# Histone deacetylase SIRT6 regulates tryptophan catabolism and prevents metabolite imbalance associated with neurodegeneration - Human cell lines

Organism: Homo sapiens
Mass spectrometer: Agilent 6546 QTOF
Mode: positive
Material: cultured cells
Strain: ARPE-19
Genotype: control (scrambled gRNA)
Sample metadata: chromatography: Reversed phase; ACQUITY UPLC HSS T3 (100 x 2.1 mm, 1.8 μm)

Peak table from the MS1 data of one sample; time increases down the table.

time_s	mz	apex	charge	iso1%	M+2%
411	700.080	8.0e4	-	-	-
411	595.809	5.7e4	-	-	-
411	700.366	5.6e4	-	-	-
411	102.091	5.5e4	-	-	-
411	344.181	4.6e4	-	-	-
412	592.682	1.6e5	-	-	-
412	679.496	1.5e5	-	-	-
412	646.769	1.4e5	-	-	-
412	646.626	1.3e5	-	-	-
412	754.229	1.2e5	-	-	-
412	646.483	1.2e5	-	-	-
412	593.434	1.1e5	1	54	-
412	681.641	1.1e5	-	-	-
412	952.689	1.0e5	-	-	-
412	754.062	9.8e4	3	118	-
412	646.912	8.5e4	-	-	-
412	754.563	8.3e4	-	-	-
412	735.232	8.2e4	-	-	-
412	735.089	8.1e4	-	-	-
412	857.603	8.0e4	-	-	-
412	857.436	7.5e4	2	58	-
412	735.374	7.0e4	-	-	-
412	950.890	6.3e4	-	-	-
412	566.048	6.2e4	-	-	-
412	734.946	6.0e4	-	-	-
412	860.035	5.9e4	-	-	-
412	857.768	5.7e4	-	-	-
412	904.872	5.7e4	-	-	-
412	860.177	5.6e4	-	-	-
412	646.339	5.4e4	-	-	-
412	594.559	5.3e4	-	-	-
412	859.891	5.3e4	-	-	-
412	841.415	5.2e4	-	-	-
412	735.518	4.6e4	-	-	-
412	841.583	4.5e4	-	-	-
412	859.749	4.5e4	-	-	-
412	860.320	4.4e4	-	-	-
412	905.274	4.2e4	-	-	-
412	721.500	3.9e4	-	-	-
412	752.531	3.1e4	-	-	-
